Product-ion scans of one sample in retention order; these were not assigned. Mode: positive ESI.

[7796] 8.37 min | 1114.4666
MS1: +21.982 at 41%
40.9173 33
125.8515 33
139.0984 33
186.0675 33
188.0666 33
213.1241 33
222.1130 33
306.1253 33
321.7998 33
374.8244 33
541.4793 33
647.5739 33
715.6137 33
1041.6792 100

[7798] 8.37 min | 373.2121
60.9288 33
67.0357 33
71.8792 33
72.0831 33
72.9148 33
79.9607 33
80.1091 33
84.0855 33
85.8681 33
98.9873 33
108.9964 33
136.0620 67
227.0602 67
228.1754 100

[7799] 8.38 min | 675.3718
70.0666 100
74.0641 50
84.0817 50
106.0513 50
123.8369 50
137.0540 50
156.0881 50
158.8622 50
165.1061 50
177.1086 100
204.8073 50
207.9244 50
262.0889 50
379.6668 100

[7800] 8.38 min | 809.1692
70.0690 100
161.8645 50
168.9201 50
169.8291 50
173.8155 50
197.8186 50
209.0608 50
219.0531 50
220.0380 50
230.1114 50
274.1953 50
300.2061 50
589.2879 100
733.4419 100

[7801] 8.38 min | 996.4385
204.0980 100
222.0857 20
225.0908 20
241.3022 20
366.1683 60
367.1505 40
406.3904 40
408.1147 40
512.2274 100
658.2824 60
659.2563 40
809.4534 40
893.3615 40
978.9384 40

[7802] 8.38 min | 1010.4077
175.1279 17
176.8544 17
181.9555 17
184.0868 34
187.9856 17
192.9977 17
210.2411 17
217.1188 17
217.2658 17
232.2696 17
733.8416 34
996.5571 34
996.7568 34
1010.4159 100

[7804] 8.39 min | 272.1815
57.0714 13
60.0556 13
70.0691 26
75.0277 39
95.0604 13
100.0811 13
100.8644 13
124.9940 13
143.1505 13
149.1408 13
153.0726 13
167.0861 13
218.9288 100
236.9390 44

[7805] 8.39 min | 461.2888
70.0668 28
85.1030 28
149.0309 43
151.0813 28
164.9332 28
175.1302 28
184.0796 28
305.0352 28
326.8522 28
355.1784 28
381.4249 28
390.2058 43
444.2695 71
461.2873 100

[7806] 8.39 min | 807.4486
70.0656 100
72.0833 100
84.0471 66
86.0977 66
281.7428 66
363.2088 66
366.1314 66
454.3801 66
496.7835 66
528.5172 66
553.3869 66
626.2213 66
794.6375 66
807.4532 100

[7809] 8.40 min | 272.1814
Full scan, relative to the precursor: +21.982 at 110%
56.0398 12
58.0673 12
69.0715 23
70.0714 12
71.0868 12
72.0832 12
75.0301 35
79.0573 12
84.8840 12
95.0686 12
112.0935 23
178.9954 23
218.9265 100
236.9410 47

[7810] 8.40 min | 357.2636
70.0667 10
72.0832 10
84.0818 13
86.0976 6
124.0780 16
128.0718 6
129.1029 6
130.0932 6
142.0947 10
152.0796 6
170.0859 10
229.1597 13
242.1591 10
357.2657 100

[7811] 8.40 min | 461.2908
46.9395 25
70.0667 50
75.0910 25
80.8758 25
92.0495 25
112.0682 25
114.9158 25
129.1077 25
142.0847 25
247.2197 50
378.9502 50
390.2139 50
426.1485 50
444.2662 100

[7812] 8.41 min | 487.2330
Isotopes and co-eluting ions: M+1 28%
85.0303 11
91.0411 8
100.0783 11
128.0750 23
145.0991 19
163.1152 100
205.1215 17
241.1301 8
289.1458 15
307.1619 27
325.1797 13
367.1834 11
428.0101 11
487.2257 17

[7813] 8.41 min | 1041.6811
202.8353 5
205.1154 5
225.8170 5
226.8467 5
228.1588 5
243.7911 5
258.8074 10
258.9974 5
260.9575 5
359.9190 10
625.3665 10
632.4612 10
1006.9225 10
1041.6853 100

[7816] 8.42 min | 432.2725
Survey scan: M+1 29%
45.0345 3
70.0680 4
84.0832 10
89.0622 5
129.1080 26
133.0937 5
158.0931 4
175.1230 38
258.1234 4
277.1223 4
286.2002 8
414.2574 7
415.2506 19
432.2694 100

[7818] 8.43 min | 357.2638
70.0669 21
72.0822 23
84.0832 20
101.1088 4
124.0799 14
129.1064 6
142.0900 21
152.0764 7
170.0899 7
224.1479 4
229.1623 21
242.1574 7
298.1871 7
357.2611 100

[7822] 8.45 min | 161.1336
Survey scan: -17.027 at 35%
56.0504 8
67.0542 6
72.0821 41
84.0831 100
98.0988 7

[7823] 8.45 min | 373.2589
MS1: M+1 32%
70.0667 16
84.0818 21
88.0767 29
100.0783 51
123.0580 11
128.0735 8
136.0672 6
158.0894 15
218.0022 6
228.1780 11
245.1580 26
314.1870 12
343.2425 65
373.2596 100

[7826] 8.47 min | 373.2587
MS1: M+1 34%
58.0662 8
70.0644 25
84.0831 22
88.0779 28
100.0797 62
123.0595 11
129.1061 8
136.0622 6
158.0858 12
184.0795 6
245.1623 17
314.1868 8
343.2449 66
373.2594 100

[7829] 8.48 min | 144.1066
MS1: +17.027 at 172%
57.0353 6
60.9882 6
70.0680 12
82.0657 6
84.0857 100
102.9798 6

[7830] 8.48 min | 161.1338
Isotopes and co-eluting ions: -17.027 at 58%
72.0821 97
84.0831 100

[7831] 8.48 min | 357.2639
70.0680 15
72.0821 35
84.0819 35
124.0781 11
129.1078 4
142.0898 18
152.0797 6
170.0860 4
179.1197 6
207.1151 4
229.1621 23
242.1549 8
298.1843 8
357.2660 100

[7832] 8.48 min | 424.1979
70.0703 67
82.0657 67
100.0769 100
145.0061 33
152.0364 33
156.1008 33
184.0777 67
192.0407 67
206.0688 67
214.0159 67
224.8299 67
259.0474 67
287.2089 67
357.2633 67

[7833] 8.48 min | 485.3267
122.0778 11
152.1196 6
160.0854 6
161.0916 6
162.8641 6
175.1004 6
185.0878 6
195.1066 6
406.1874 11
407.0121 11
410.6835 11
424.7255 11
476.7453 11
485.3264 100

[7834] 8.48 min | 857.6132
168.7927 33
172.1819 33
173.8900 33
208.8825 33
221.8539 33
235.7809 33
240.1950 33
241.0867 33
245.0657 67
257.1643 33
592.9624 67
828.1265 67
828.2802 67
828.4581 100

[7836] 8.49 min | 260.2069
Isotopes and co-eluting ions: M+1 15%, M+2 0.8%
72.0451 8
84.0831 100
98.9777 29
100.0783 95
144.1055 58
171.1526 8

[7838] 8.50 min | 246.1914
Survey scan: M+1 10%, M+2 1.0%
58.0662 22
60.0817 7
82.0670 6
84.0831 12
100.0783 100
117.1062 68
118.0892 6
246.1889 14

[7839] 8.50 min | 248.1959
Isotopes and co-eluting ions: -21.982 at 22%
58.0641 14
60.0795 7
72.0821 14
82.0670 7
84.0844 15
100.0783 100
101.0832 24
102.0861 15
117.1031 49
118.1090 19
119.1115 20
136.0607 9
169.1031 9
246.1867 11

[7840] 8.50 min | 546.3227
68.0661 4
129.8273 4
162.8605 4
213.2107 2
214.1639 2
217.2766 2
223.8489 2
363.2355 4
396.1245 4
418.2078 8
459.4659 4
468.6511 4
529.2896 8
546.3148 100

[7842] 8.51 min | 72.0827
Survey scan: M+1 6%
42.0342 100
42.9872 86
43.9080 86
44.0534 86
46.0760 86
48.9813 100
49.3360 100
51.9460 100
52.9864 86
54.9260 86
55.9441 86
57.0586 100
60.4439 100
72.0821 100

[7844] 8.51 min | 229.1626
41.0307 20
55.0177 20
58.0662 20
59.0751 60
63.9999 20
70.0679 40
71.0584 20
81.0706 20
82.0695 20
84.0831 80
86.0012 20
150.9431 40
183.1578 100
229.1620 60

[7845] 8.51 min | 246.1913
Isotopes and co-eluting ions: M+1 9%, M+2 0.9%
58.0662 22
60.0828 8
82.0670 5
84.0818 12
100.0783 100
117.1062 80
118.0892 6
128.0735 5
246.1889 14

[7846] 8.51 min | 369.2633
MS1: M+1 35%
58.0673 17
59.0740 7
60.0806 10
82.0670 7
84.0857 14
85.0524 10
100.0769 74
117.1047 100
118.0892 14
128.0719 10
183.9899 10
241.1673 17
246.1955 19
369.2628 74

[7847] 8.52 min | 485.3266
116.0743 6
120.0074 6
122.0793 24
126.0426 6
139.9070 6
141.1248 6
145.0382 6
147.1173 6
148.0443 6
169.1397 6
184.0833 12
339.2549 12
369.2736 12
485.3262 100

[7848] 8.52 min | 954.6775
297.0108 100
304.7554 100
310.2981 50
312.3587 50
367.8652 100
373.4470 100
378.7562 50
395.8896 50
406.0003 50
410.7374 50
485.3324 100
819.8561 100
841.8685 100
857.0565 100

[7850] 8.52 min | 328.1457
57.0714 75
72.0869 50
98.9876 100
114.1009 25
121.1078 25
132.0855 50
149.1015 50
153.0711 50
176.1044 50
236.1395 50
254.1490 75
257.0745 75
264.1186 50
309.7739 50

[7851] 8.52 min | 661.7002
70.0657 80
72.0822 100
84.0845 40
86.0978 100
87.0576 40
101.0763 40
102.0607 40
104.0581 40
129.1095 60
136.0822 40
183.1505 20
185.0899 20
260.1164 40
462.7621 40

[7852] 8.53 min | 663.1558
70.0680 100
72.0786 50
86.0991 75
102.0578 100
104.0566 50
129.1111 50
136.0805 50
174.1943 25
178.1075 25
183.1277 25
215.1443 50
260.1209 50
373.2004 50
546.1316 50

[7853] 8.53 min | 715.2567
56.0515 32
70.0669 80
72.0822 95
84.0832 46
86.0978 95
102.0578 59
104.0566 66
129.1079 100
136.0772 32
149.0775 32
187.1529 74
201.1240 26
260.1255 39
373.2058 26

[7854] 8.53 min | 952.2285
129.1064 67
147.1192 67
218.2039 67
226.9551 67
281.8635 67
611.7676 67
623.3275 67
654.4896 67
654.6838 67
669.4627 67
699.0026 67
726.6588 67
727.0869 100
949.6072 100

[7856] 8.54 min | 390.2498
65.9712 50
66.9634 50
72.0738 50
111.0324 50
148.8390 50
152.1301 50
173.0979 50
187.0471 50
190.1215 50
212.1555 50
231.1195 50
258.9640 50
266.2401 100
302.1486 50

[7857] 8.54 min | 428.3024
136.0658 100
348.0820 12
428.3076 10

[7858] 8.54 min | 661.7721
69.0717 67
84.0471 67
86.1004 67
102.0593 67
104.0552 67
129.1048 67
136.0772 67
149.0775 100
169.1344 33
181.1343 33
183.7825 33
201.1280 67
389.2242 67
552.3665 67

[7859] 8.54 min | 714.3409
70.0669 60
72.0810 34
84.0484 34
86.0965 34
102.0564 42
104.0566 25
129.1064 25
149.0757 34
201.1300 25
260.1118 100
373.2113 25
546.1284 25
602.3666 25
682.9073 34

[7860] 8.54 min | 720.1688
72.0798 50
84.0446 50
86.0978 50
102.0578 100
131.0538 50
201.9720 50
260.1187 100
282.3167 50
284.2990 50
293.0211 50
327.0102 50
653.9864 100
713.7263 100
715.5334 100

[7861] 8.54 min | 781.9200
84.0884 67
87.0563 67
104.0566 67
204.1227 33
229.1304 33
260.1209 100
506.2985 67
657.7006 67
713.9216 67
724.4404 67
726.4504 67
726.6512 67
726.7610 67
759.6275 67

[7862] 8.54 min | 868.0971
213.2643 33
231.8272 33
237.1903 33
243.0965 33
276.9702 33
281.0289 33
281.2834 33
294.1963 33
296.1351 33
299.1877 33
372.8530 67
781.8389 100
820.1068 67
820.3443 67

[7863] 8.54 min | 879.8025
213.1679 50
252.7261 50
262.1671 50
263.8423 50
296.1738 50
314.7133 50
335.7749 50
585.4139 100
781.6581 100
781.8231 100
782.1100 100
834.6717 100
858.2266 100
868.1940 100

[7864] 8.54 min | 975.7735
83.0439 67
147.1209 67
178.0737 33
184.0836 33
198.7929 33
223.1790 33
228.8263 33
245.0506 33
368.0382 67
551.0659 67
691.0849 67
781.7327 100
877.9567 67
913.0251 67

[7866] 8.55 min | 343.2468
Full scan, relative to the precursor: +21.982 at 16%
58.0684 67
72.0857 33
100.0784 67
128.0799 67
129.1046 67
156.0657 33
162.9592 67
169.1471 33
215.1441 33
237.1468 33
253.1796 33
264.9435 33
265.7104 33
343.2479 100

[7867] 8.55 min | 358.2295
70.0644 6
71.0703 4
72.0821 12
73.0867 6
84.0832 11
86.0977 4
124.0829 4
129.1014 4
142.0899 7
175.1247 15
184.0835 100
229.1579 6
230.1610 7
243.1620 6

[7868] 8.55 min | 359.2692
53.0560 11
61.9689 11
70.0644 11
71.0715 21
72.0797 42
84.0844 21
86.0990 11
129.1078 21
153.0796 21
184.0758 100
185.0935 21
229.1664 21
342.1136 21
359.2691 82

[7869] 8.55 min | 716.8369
84.0819 67
86.1003 67
102.0549 67
104.0565 67
149.0807 33
168.0923 33
183.1047 33
184.0835 33
185.1012 33
260.1230 67
401.1727 67
443.2986 67
546.5319 100
619.3439 67

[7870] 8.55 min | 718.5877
50.9792 50
70.0703 50
72.0845 50
86.1055 50
104.0565 50
136.0853 50
139.0855 50
166.0632 50
177.9236 100
195.1046 50
211.0126 50
682.9251 100
690.9402 100
716.5895 100

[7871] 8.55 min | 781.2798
201.1338 50
229.1238 50
243.0897 50
255.0346 50
260.1161 100
284.8938 50
307.0415 50
309.0765 50
327.0175 50
682.6681 100
716.6723 100
716.7739 100
718.6790 100
753.3611 100

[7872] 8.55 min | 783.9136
86.0090 25
110.0762 50
129.1030 25
176.9202 25
183.0857 25
188.9836 25
202.7995 25
210.1132 25
260.1547 25
276.1052 25
361.1281 25
519.4936 50
781.4649 100
781.6574 75

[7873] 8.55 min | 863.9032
57.0364 50
89.0090 50
97.1020 50
154.1561 100
244.8216 50
284.8061 50
325.1674 50
369.4250 50
373.6754 50
448.6645 50
470.1129 50
485.0077 50
781.5513 100
781.7438 100

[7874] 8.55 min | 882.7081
64.9806 33
184.0796 33
185.8763 33
206.0648 33
217.0634 33
260.1003 33
347.1515 33
357.2023 33
377.8161 33
390.1865 33
414.0940 33
781.6456 100
861.6052 67
863.9994 67

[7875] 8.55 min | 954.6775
76.0268 50
144.8928 50
147.1191 50
168.1962 50
192.8303 50
222.1659 50
274.2239 50
279.1094 50
301.2402 100
301.8723 50
781.6534 100
781.8264 100
783.7413 100
863.9127 100

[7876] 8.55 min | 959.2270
162.9287 7
167.1062 7
171.8446 7
420.2770 15
423.8890 15
451.0969 15
788.2408 15
834.4680 15
954.7757 70
954.8973 37
955.0015 54
955.1188 100
955.2317 15
959.2189 22

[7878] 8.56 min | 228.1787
41.9068 50
55.0355 50
70.0644 50
78.9462 50
81.0744 50
95.0618 100
98.0376 50
103.0012 50
112.0505 50
124.0797 50
125.1135 50
151.1574 50
167.0517 50
184.9788 50

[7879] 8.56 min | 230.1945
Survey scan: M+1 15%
46.0693 9
58.0684 9
70.0668 18
71.0395 9
72.0821 27
73.0266 9
79.0124 9
82.0708 18
84.0844 100
90.1129 9
98.0989 36
124.0797 18
142.0966 36
144.1089 18

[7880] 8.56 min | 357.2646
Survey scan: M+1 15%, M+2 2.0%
60.0818 3
70.0668 11
72.0821 22
84.0819 17
124.0829 8
142.0899 17
152.0745 6
170.0824 3
207.1212 3
229.1642 21
242.1593 5
270.1917 3
298.1892 4
357.2634 100

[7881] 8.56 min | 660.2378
70.0668 14
72.0833 11
84.0806 18
86.1016 11
102.0592 7
104.0565 7
129.1062 18
142.0882 11
149.0842 7
163.1279 7
224.1498 11
229.1706 11
260.1184 11
357.2661 100

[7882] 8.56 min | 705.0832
40.0314 67
70.0668 100
72.0833 67
102.0606 67
237.0191 33
237.8919 33
260.1207 67
381.6776 67
383.1892 67
433.0114 67
449.1886 67
469.2996 67
543.0352 67
671.3252 67

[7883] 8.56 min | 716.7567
70.0668 60
72.0833 60
84.0432 40
86.0990 100
104.0594 40
129.1094 60
215.1524 40
260.1161 60
269.1232 40
289.9138 40
447.8046 40
525.0692 40
571.6960 40
714.0899 60

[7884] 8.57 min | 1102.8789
298.0995 100
352.7275 100
430.7596 100
499.1421 50
509.0149 50
511.5451 50
514.8944 50
532.3173 100
602.0695 100
716.5933 100
873.9213 100
894.5319 100
1073.8313 100
1091.8625 100

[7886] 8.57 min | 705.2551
56.0534 50
70.0667 76
86.1001 50
98.9999 50
102.0561 100
104.0549 76
106.0499 50
215.1479 50
229.1340 50
246.9742 50
260.1111 50
288.7729 50
409.2145 50
510.3687 50

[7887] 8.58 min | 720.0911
70.0655 100
72.0820 66
93.8951 66
104.0563 66
213.9868 66
218.8369 66
245.2875 66
275.0339 66
288.1833 66
309.0833 66
330.8529 66
332.9575 66
462.7305 66
473.3628 66

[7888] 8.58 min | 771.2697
70.0643 66
98.0249 66
104.0549 66
143.9198 66
194.9865 66
260.1134 66
261.1752 66
303.2480 66
351.7299 66
635.3904 66
654.6927 66
673.1276 66
713.9759 66
714.0811 100

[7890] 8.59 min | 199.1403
43.0553 9
55.9819 9
56.9662 13
58.0672 37
69.0353 13
70.0667 100
71.9532 13
74.0968 9
80.0563 9
84.0817 22
98.9762 32
138.9527 17
140.0615 13
154.0947 13

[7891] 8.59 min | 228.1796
44.0505 40
70.0678 60
84.0830 40
86.0988 40
89.9127 40
95.0603 100
109.1065 60
112.0607 60
123.0812 40
125.0724 40
138.1057 60
140.1131 40
182.0921 40
210.9346 40

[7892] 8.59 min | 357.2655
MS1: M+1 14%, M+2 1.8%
70.0667 14
72.0820 20
84.0817 17
124.0779 9
129.1060 3
142.0896 19
152.0742 5
170.0857 5
179.1231 3
229.1617 19
242.1611 6
270.1912 4
298.1862 5
357.2654 100

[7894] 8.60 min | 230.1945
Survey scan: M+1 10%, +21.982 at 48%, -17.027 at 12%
55.0573 4
58.0693 9
70.0666 7
82.0668 11
84.0817 61
98.0958 10
124.0779 6
142.0895 100
144.1103 7

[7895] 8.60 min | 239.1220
57.0734 11
70.0678 7
72.0819 17
84.0843 14
89.0592 7
96.0810 7
98.1014 7
98.9789 100
100.1133 7
107.0624 7
126.0598 11
136.9372 11
165.0917 11
193.1266 11

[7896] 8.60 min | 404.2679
46.9009 25
50.9079 25
72.0819 25
97.0311 25
98.9244 25
112.0532 100
188.1148 38
206.0663 38
223.0733 38
259.2007 38
281.0609 38
316.1699 38
387.2402 62
404.2684 62

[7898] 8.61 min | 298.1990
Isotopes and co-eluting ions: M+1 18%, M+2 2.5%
136.0670 5
165.0935 9
166.1008 28
178.1032 24
193.1168 87
194.1004 10
195.1336 10
222.0983 5
239.1219 100

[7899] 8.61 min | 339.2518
70.0666 35
86.0805 23
136.0670 23
136.8484 23
147.8184 23
168.0955 23
178.1069 23
182.0863 23
184.0735 100
193.1109 58
239.1328 23
256.9813 23
280.1758 23
339.2491 86

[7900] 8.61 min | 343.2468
58.0672 48
70.0690 22
72.0819 11
84.0855 62
100.0795 35
101.1127 11
128.0732 77
129.1075 11
139.0951 11
156.0670 22
215.1478 30
240.2381 16
266.1590 16
343.2471 100

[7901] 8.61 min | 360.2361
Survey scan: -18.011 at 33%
72.0796 100
75.0921 67
86.0975 67
145.0549 100
155.0854 67
163.0647 67
172.9476 67
185.0816 67
186.0829 100
208.0623 67
214.9994 67
216.9159 67
272.1374 67
343.2028 100

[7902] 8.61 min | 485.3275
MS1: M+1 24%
70.0666 1
72.0831 3
84.0830 1
122.0744 1
124.0779 1
129.1059 1
142.0929 1
152.0793 1
224.1472 2
280.1852 1
339.2465 5
357.2572 3
426.2552 3
485.3285 100

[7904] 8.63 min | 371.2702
55.0563 6
57.0724 5
58.0683 4
71.0856 6
83.0540 5
84.0844 24
85.0887 5
101.0592 25
111.0470 29
128.1116 5
129.0566 45
242.1679 6
243.1727 8
371.2665 100

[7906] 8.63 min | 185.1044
58.0662 63
61.0859 9
67.0553 17
70.0679 27
71.0750 9
72.0797 25
84.0818 61
87.1007 100
98.0793 11
98.9874 55
105.1128 14
125.0034 64
126.0063 36
167.0660 6

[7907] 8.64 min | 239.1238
45.0344 14
70.0667 14
72.0856 14
81.0465 14
87.1020 22
98.9763 100
122.0870 43
125.0050 22
126.0584 22
127.0623 22
136.9374 22
165.0703 29
178.1015 22
193.1112 45

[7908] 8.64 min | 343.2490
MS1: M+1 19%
58.0683 21
60.0817 6
70.0679 19
71.0844 4
84.0844 28
100.0783 32
128.0750 65
129.1045 6
156.0760 6
201.1356 6
215.1439 15
224.1433 6
266.1594 6
343.2450 100

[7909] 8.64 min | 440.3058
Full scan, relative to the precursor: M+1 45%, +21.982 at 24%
126.0031 6
126.9673 6
128.0655 6
133.1729 6
137.8583 6
143.0815 12
146.1438 6
147.9502 6
151.9773 12
227.1389 12
320.0103 12
342.8623 12
343.2397 12
440.3028 100

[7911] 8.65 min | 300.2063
40.9146 23
45.0325 23
46.0673 35
57.0702 47
59.9216 23
86.0988 35
89.0619 100
129.1043 35
179.1061 35
193.1148 35
194.1122 47
195.1317 47
214.9581 35
241.1342 72

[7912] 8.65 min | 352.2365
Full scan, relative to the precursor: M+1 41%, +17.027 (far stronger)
46.0663 60
58.0650 60
60.0555 40
70.0654 40
74.0968 40
84.0830 40
86.0988 40
91.0450 40
184.0773 60
186.0331 60
241.1604 60
243.0519 80
282.1670 60
334.1817 100

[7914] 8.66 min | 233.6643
45.0363 24
70.0678 31
83.0539 33
93.0458 19
101.0619 24
110.0730 30
111.0483 67
113.0626 14
123.0655 19
127.0843 14
155.0732 100
156.9655 14
173.0881 45
217.1147 14

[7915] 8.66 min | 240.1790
72.0807 50
73.0300 100
84.0868 50
89.0619 75
98.9775 75
110.0730 100
121.1028 50
122.0806 50
123.0546 50
124.0372 50
127.0590 50
132.1513 50
166.0483 50
180.9843 50

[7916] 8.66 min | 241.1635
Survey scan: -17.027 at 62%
98.9775 100

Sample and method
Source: Homo sapiens
MS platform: ABI Sciex 6600 TripleTOF
Strain: MCF-7
Genotype: wild type
Material: breast cancer cells
Run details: chromatography: Reversed phase; ACQUITY UPLC BEH Amide (100 x 2.1mm,1.7um)
Title: Untargeted metabolomic profile in control and YEATS4 knockdown MCF-7 cells
Repository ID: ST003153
